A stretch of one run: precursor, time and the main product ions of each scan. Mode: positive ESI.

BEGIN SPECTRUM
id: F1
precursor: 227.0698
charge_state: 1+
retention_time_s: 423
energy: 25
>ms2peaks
84.960,"22"
90.977,"100"
102.971,"3"
125.096,"3"
125.986,"10"
143.997,"18"
158.964,"17"
162.007,"2"
163.027,"5"
167.013,"3"
186.043,"2"
191.107,"2"
END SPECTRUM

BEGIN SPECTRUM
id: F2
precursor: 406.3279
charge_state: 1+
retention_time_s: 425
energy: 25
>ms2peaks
80.948,"6"
90.977,"14"
127.047,"4"
360.324,"83"
406.325,"100"
END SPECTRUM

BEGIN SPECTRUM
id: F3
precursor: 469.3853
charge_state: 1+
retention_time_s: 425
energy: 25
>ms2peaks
83.086,"36"
89.059,"32"
133.101,"83"
149.075,"42"
170.042,"35"
212.237,"100"
213.240,"74"
214.082,"99"
283.263,"48"
284.266,"72"
329.171,"44"
334.269,"34"
392.349,"40"
461.838,"41"
END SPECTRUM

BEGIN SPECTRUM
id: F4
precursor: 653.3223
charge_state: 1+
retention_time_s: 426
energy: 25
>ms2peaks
90.977,"30"
184.074,"24"
213.898,"53"
233.876,"20"
255.059,"16"
262.255,"29"
355.088,"17"
383.464,"21"
414.889,"16"
420.264,"18"
653.322,"100"
END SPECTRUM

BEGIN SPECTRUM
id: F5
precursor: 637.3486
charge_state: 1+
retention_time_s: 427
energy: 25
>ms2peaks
90.977,"1"
184.073,"3"
215.219,"1"
316.359,"1"
408.208,"1"
489.258,"4"
637.349,"100"
END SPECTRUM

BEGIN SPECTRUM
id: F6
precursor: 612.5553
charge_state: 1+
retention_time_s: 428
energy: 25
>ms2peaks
91.057,"7"
239.094,"12"
256.262,"21"
264.268,"16"
284.256,"7"
299.062,"10"
301.059,"9"
313.272,"14"
339.288,"9"
355.069,"25"
356.070,"17"
357.067,"37"
577.515,"17"
612.547,"100"
END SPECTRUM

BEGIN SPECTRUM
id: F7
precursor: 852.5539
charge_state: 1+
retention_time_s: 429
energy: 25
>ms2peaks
86.097,"5"
125.000,"3"
184.073,"100"
END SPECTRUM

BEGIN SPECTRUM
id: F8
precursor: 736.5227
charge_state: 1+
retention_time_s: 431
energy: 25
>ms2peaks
86.097,"3"
184.073,"100"
736.530,"5"
END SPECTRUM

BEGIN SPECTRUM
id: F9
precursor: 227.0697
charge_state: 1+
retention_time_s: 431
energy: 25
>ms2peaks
84.960,"23"
90.977,"100"
102.970,"4"
125.096,"3"
125.986,"12"
143.996,"19"
158.964,"17"
162.007,"2"
163.027,"7"
167.012,"4"
186.043,"3"
189.112,"3"
191.107,"2"
END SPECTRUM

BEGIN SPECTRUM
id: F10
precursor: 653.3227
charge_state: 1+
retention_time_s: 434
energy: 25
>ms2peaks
111.947,"28"
184.073,"57"
375.902,"35"
653.326,"100"
END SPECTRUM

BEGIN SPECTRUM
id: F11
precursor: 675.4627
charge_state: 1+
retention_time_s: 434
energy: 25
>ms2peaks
90.977,"2"
158.151,"3"
183.091,"39"
184.073,"91"
185.076,"3"
210.080,"3"
211.086,"100"
227.154,"8"
253.133,"41"
310.957,"3"
329.738,"2"
405.325,"6"
437.232,"5"
578.027,"2"
END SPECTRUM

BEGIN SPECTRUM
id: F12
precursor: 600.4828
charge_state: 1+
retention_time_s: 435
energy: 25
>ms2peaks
89.060,"3"
133.086,"3"
256.263,"70"
283.263,"3"
300.289,"38"
313.273,"1"
383.319,"2"
538.518,"22"
540.427,"9"
600.475,"100"
END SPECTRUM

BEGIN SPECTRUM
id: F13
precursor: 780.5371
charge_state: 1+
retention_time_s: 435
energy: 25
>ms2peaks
86.097,"4"
125.000,"2"
184.073,"100"
213.805,"3"
222.089,"6"
341.123,"2"
354.131,"3"
550.350,"3"
650.441,"2"
END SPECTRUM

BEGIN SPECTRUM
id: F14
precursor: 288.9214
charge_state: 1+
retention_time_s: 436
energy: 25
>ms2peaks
90.977,"100"
220.934,"57"
END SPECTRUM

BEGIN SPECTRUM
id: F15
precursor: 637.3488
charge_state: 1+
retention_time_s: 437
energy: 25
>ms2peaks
90.977,"2"
184.073,"71"
185.076,"14"
301.852,"2"
489.259,"6"
637.349,"100"
END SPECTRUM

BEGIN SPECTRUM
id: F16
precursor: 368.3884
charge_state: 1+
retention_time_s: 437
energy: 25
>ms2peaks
90.977,"6"
102.091,"2"
164.919,"1"
192.194,"1"
200.201,"1"
217.962,"1"
220.934,"3"
232.907,"1"
279.231,"1"
284.295,"1"
309.277,"1"
327.075,"1"
344.974,"1"
368.386,"100"
END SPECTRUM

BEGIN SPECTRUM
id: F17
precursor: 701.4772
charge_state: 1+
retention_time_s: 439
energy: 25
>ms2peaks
183.091,"40"
184.073,"14"
210.077,"3"
211.086,"100"
227.154,"10"
253.133,"43"
431.342,"8"
437.232,"5"
449.352,"3"
END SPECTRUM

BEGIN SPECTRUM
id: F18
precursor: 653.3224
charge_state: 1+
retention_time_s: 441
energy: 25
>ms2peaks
90.977,"34"
119.086,"100"
165.924,"24"
184.072,"39"
653.318,"90"
END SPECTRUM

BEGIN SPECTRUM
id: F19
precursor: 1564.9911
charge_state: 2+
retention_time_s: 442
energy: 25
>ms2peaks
86.097,"78"
214.875,"78"
301.850,"42"
314.391,"36"
379.237,"44"
421.279,"74"
605.402,"86"
676.440,"90"
747.470,"100"
748.484,"46"
775.498,"42"
846.534,"93"
959.613,"57"
1096.993,"37"
END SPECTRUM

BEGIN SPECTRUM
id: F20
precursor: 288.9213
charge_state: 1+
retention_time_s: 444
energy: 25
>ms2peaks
90.977,"100"
220.934,"60"
END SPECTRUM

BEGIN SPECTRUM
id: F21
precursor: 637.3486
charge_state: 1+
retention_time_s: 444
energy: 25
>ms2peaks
184.073,"50"
185.077,"9"
489.260,"3"
581.238,"1"
637.349,"100"
END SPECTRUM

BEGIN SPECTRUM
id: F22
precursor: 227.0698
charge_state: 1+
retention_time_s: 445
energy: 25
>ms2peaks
84.960,"24"
90.977,"100"
102.970,"3"
125.096,"4"
125.986,"11"
143.997,"18"
158.964,"15"
162.007,"2"
163.027,"6"
167.012,"3"
189.112,"2"
191.105,"2"
209.151,"2"
END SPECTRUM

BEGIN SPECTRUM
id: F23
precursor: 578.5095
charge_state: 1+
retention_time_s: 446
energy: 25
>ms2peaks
81.070,"1"
83.086,"1"
85.102,"1"
90.977,"1"
95.086,"1"
97.102,"1"
104.107,"1"
109.101,"1"
123.117,"1"
184.073,"1"
239.237,"1"
578.514,"100"
END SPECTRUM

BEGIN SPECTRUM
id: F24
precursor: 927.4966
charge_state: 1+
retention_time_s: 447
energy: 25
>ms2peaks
268.979,"2"
286.990,"100"
305.001,"4"
483.187,"3"
807.423,"6"
927.494,"71"
END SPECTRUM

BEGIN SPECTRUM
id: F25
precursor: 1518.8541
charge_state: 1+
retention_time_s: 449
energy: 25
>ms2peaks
104.107,"5"
126.055,"11"
138.055,"16"
144.065,"13"
168.065,"9"
186.076,"57"
204.086,"100"
264.267,"45"
274.091,"9"
366.139,"88"
502.498,"9"
520.507,"36"
682.559,"12"
844.611,"8"
END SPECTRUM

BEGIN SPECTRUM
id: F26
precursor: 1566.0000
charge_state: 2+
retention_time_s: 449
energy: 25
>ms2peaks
308.197,"13"
421.281,"18"
492.318,"11"
534.365,"13"
605.399,"25"
606.403,"11"
676.440,"21"
677.438,"13"
747.473,"21"
748.479,"11"
846.540,"25"
847.552,"15"
959.629,"15"
1565.980,"100"
END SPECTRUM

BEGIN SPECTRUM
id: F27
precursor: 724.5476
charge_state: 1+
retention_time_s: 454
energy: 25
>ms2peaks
86.097,"5"
104.107,"2"
146.981,"4"
184.073,"100"
541.422,"6"
665.414,"3"
724.541,"6"
END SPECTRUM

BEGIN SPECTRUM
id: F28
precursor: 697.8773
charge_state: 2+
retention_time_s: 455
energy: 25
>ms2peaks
186.075,"16"
204.086,"22"
264.268,"100"
302.054,"14"
363.058,"15"
441.784,"24"
514.459,"35"
520.508,"19"
543.323,"97"
543.824,"52"
552.328,"53"
552.829,"27"
566.138,"17"
638.451,"40"
END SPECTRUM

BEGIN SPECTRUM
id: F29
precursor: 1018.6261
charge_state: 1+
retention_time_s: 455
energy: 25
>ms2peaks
856.574,"11"
1018.626,"100"
END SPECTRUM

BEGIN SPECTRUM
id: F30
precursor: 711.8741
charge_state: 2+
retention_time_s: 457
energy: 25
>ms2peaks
86.097,"2"
184.073,"100"
336.066,"13"
570.459,"2"
711.874,"16"
1087.681,"9"
1088.684,"4"
END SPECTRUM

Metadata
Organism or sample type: Homo sapiens
MS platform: ABI Sciex 6600 TripleTOF
Strain: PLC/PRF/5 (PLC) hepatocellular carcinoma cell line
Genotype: circLARP2 knockout
Material: Cultured cells
Sample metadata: chromatography: HILIC; ACQUITY UPLC BEH Amide (100 x 2.1mm,1.7um)
Study: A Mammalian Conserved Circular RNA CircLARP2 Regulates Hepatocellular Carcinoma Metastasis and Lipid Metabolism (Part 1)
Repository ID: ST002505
